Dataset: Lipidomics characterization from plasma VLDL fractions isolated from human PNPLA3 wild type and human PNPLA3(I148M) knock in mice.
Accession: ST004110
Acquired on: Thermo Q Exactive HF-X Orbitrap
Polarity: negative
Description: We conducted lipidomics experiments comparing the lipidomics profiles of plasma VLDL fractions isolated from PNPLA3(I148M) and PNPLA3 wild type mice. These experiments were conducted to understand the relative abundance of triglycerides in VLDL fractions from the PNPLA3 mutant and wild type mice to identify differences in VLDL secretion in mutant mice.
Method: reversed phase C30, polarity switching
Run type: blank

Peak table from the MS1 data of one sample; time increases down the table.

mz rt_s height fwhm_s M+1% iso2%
212.965 351 6.1e4 15 - -
249.117 352 7.3e4 19 - -
556.871 352 6.5e4 19 - -
540.924 352 5.1e4 8 - -
632.884 352 4.8e4 7 - -
590.898 354 6.5e4 7 - -
249.964 354 5.5e4 5 - -
602.853 355 6.5e4 13 - -
201.099 355 4.0e4 5 - -
542.853 355 7.6e4 37 - -
638.812 355 6.4e4 35 - -
636.878 356 4.2e4 10 - -
414.985 357 6.3e4 8 - -
227.028 358 6.1e4 33 - -
212.979 358 5.4e4 4 - -
294.954 359 5.9e4 6 - -
249.964 359 5.9e4 5 - -
472.912 359 5.2e4 14 - -
250.980 360 5.3e4 20 - -
369.878 361 6.3e4 13 - -
225.908 361 4.5e4 9 - -
219.098 362 6.8e4 20 - -
514.894 363 8.8e4 135 - -
621.867 363 6.2e4 5 - -
572.821 363 5.3e4 29 - -
230.041 363 5.1e4 6 - -
244.055 364 7.3e4 21 - -
415.925 364 5.1e4 19 - -
272.051 364 4.4e4 8 - -
210.884 365 4.8e4 15 - -
316.961 365 4.8e4 8 - -
249.114 367 6.7e4 12 - -
249.964 368 7.5e4 4 - -
634.880 368 5.4e4 21 - -
574.817 369 5.1e4 9 - -
504.875 370 6.5e4 6 - -
632.883 370 5.3e4 4 - -
334.026 370 5.0e4 18 - -
243.061 370 4.6e4 15 - -
316.096 371 6.7e4 12 - -
494.853 371 6.5e4 26 - -
584.841 371 6.0e4 17 - -
548.883 371 7.3e4 7 - -
621.868 371 4.1e4 12 - -
219.098 373 8.2e4 46 - -
362.876 373 6.0e4 4 - -
230.956 373 5.8e4 14 - -
540.924 373 5.0e4 12 - -
369.878 375 7.0e4 12 - -
294.954 375 5.9e4 12 - -
414.985 376 5.4e4 12 - -
285.909 377 6.3e4 15 - -
600.920 377 5.3e4 14 - -
576.883 377 4.1e4 11 - -
244.055 378 7.4e4 5 - -
590.832 378 4.1e4 5 - -
250.159 379 8.7e4 49 - -
548.948 379 5.0e4 5 - -
304.914 379 8.9e4 23 - -
272.051 379 7.5e4 10 - -
301.526 380 5.5e4 20 - -
201.099 380 4.8e4 12 - -
244.114 383 5.2e4 16 - -
243.060 384 7.2e4 9 - -
249.964 384 6.4e4 12 - -
486.952 384 6.0e4 35 - -
372.901 385 5.4e4 10 - -
248.830 387 9.9e4 65 - -
249.214 387 5.9e4 10 - -
467.948 387 5.6e4 14 - -
623.866 387 4.7e4 10 - -
229.008 388 6.4e4 16 - -
584.841 389 8.3e4 12 - -
460.892 389 6.2e4 33 - -
756.946 389 4.8e4 6 - -
210.884 390 1.3e5 9 - -
249.119 390 1.1e5 80 - -
250.981 390 6.8e4 18 - -
508.869 390 5.7e4 8 - -
490.859 391 6.2e4 20 - -
248.730 392 1.0e5 11 - -
249.964 392 7.1e4 9 - -
508.894 392 5.9e4 13 - -
574.818 392 5.9e4 8 - -
393.943 392 5.9e4 12 - -
334.026 392 4.7e4 6 - -
621.868 393 6.8e4 19 - -
230.041 393 6.8e4 7 - -
838.947 393 6.7e4 19 - -
212.979 393 6.2e4 16 - -
279.010 393 5.7e4 7 - -
224.916 395 1.2e5 9 - -
590.832 395 5.8e4 10 - -
472.936 395 1.2e5 26 - -
248.827 395 9.2e4 9 - -
564.895 395 7.2e4 9 - -
582.882 395 5.2e4 9 - -
530.934 396 5.5e4 22 - -
566.893 396 4.7e4 4 - -
249.010 398 1.5e5 9 - -
514.921 398 1.1e5 47 - -
571.894 398 6.5e4 11 - -
612.839 398 5.9e4 7 - -
346.997 399 8.9e4 15 - -
548.883 399 6.7e4 36 - -
548.948 399 6.0e4 13 - -
248.730 400 9.1e4 10 - -
262.989 400 8.9e4 67 - -
330.112 400 6.6e4 9 - -
299.098 400 5.3e4 13 - -
362.876 400 4.6e4 9 - -
534.931 401 1.1e5 101 - -
542.853 401 9.5e4 35 - -
354.302 401 9.5e4 7 - -
285.909 401 6.6e4 7 - -
343.124 402 7.3e4 9 - -
201.099 403 7.7e4 27 - -
376.068 403 5.4e4 13 - -
544.847 403 4.5e4 9 - -
472.911 404 7.1e4 24 - -
294.954 405 1.0e5 7 - -
311.169 405 9.1e4 32 - -
623.865 405 6.5e4 12 - -
372.113 405 6.1e4 11 - -
362.942 406 8.5e4 43 - -
494.852 406 7.4e4 21 - -
415.924 406 4.6e4 4 - -
249.964 407 1.0e5 11 - -
644.804 407 9.0e4 8 - -
243.060 407 8.7e4 23 - -
573.891 407 8.0e4 24 - -
576.882 407 7.9e4 20 - -
227.028 407 4.5e4 12 - -
500.907 408 1.1e5 75 - -
572.821 408 8.4e4 7 - -
666.845 408 6.0e4 19 - -
244.114 408 6.0e4 17 - -
600.854 408 4.3e4 5 - -
610.843 409 1.6e5 27 - -
632.884 409 9.7e4 28 - -
236.930 409 8.2e4 11 - -
600.919 409 7.4e4 25 - -
692.781 409 5.8e4 7 - -
640.810 410 1.4e5 90 - -
688.787 410 9.1e4 34 - -
249.964 410 1.1e5 4 - -
587.906 410 7.9e4 7 - -
598.923 410 6.9e4 24 - -
484.955 411 1.4e5 82 - -
550.945 411 1.4e5 49 - -
552.942 411 1.2e5 39 - -
248.932 411 1.1e5 8 - -
470.913 411 8.0e4 19 - -
471.943 411 6.2e4 6 - -
267.068 411 6.1e4 11 - -
367.135 411 6.0e4 23 - -
299.098 414 6.2e4 5 - -
247.796 415 1.0e5 30 - -
490.859 415 8.7e4 20 - -
554.939 415 8.3e4 25 - -
585.909 415 6.1e4 13 - -
249.964 416 6.9e4 5 - -
763.606 417 5.9e4 7 - -
249.116 418 1.1e5 74 - -
492.856 418 1.1e5 89 - -
456.898 418 1.1e5 50 - -
686.791 418 5.7e4 4 - -
486.952 419 8.5e4 65 - -
249.964 420 8.4e4 7 - -
503.907 421 6.1e4 18 - -
224.912 422 1.4e5 51 - -
359.108 422 8.5e4 80 - -
532.932 422 7.1e4 13 - -
566.893 422 5.5e4 15 - -
466.945 423 1.1e5 64 - -
248.831 423 1.1e5 18 - -
472.912 423 7.0e4 35 - -
568.893 424 1.5e5 68 - -
201.099 424 8.5e4 44 - -
301.528 424 6.7e4 17 - -
249.964 425 9.3e4 5 - -
587.907 425 7.4e4 13 - -
585.909 425 7.3e4 13 - -
536.864 426 1.5e5 82 - -
668.843 426 9.1e4 61 - -
245.989 426 6.4e4 7 - -
311.169 427 8.2e4 28 - -
229.049 427 7.9e4 12 - -
623.865 427 6.7e4 21 - -
744.600 427 6.6e4 6 - -
458.895 427 1.2e5 43 - -
506.872 427 1.0e5 40 - -
584.841 427 8.4e4 67 - -
242.176 427 7.2e4 78 - -
212.965 427 6.7e4 17 - -
249.964 428 8.0e4 6 - -
256.955 428 7.1e4 6 - -
384.948 428 6.6e4 16 - -
737.582 428 6.5e4 29 - -
421.943 428 4.1e4 6 - -
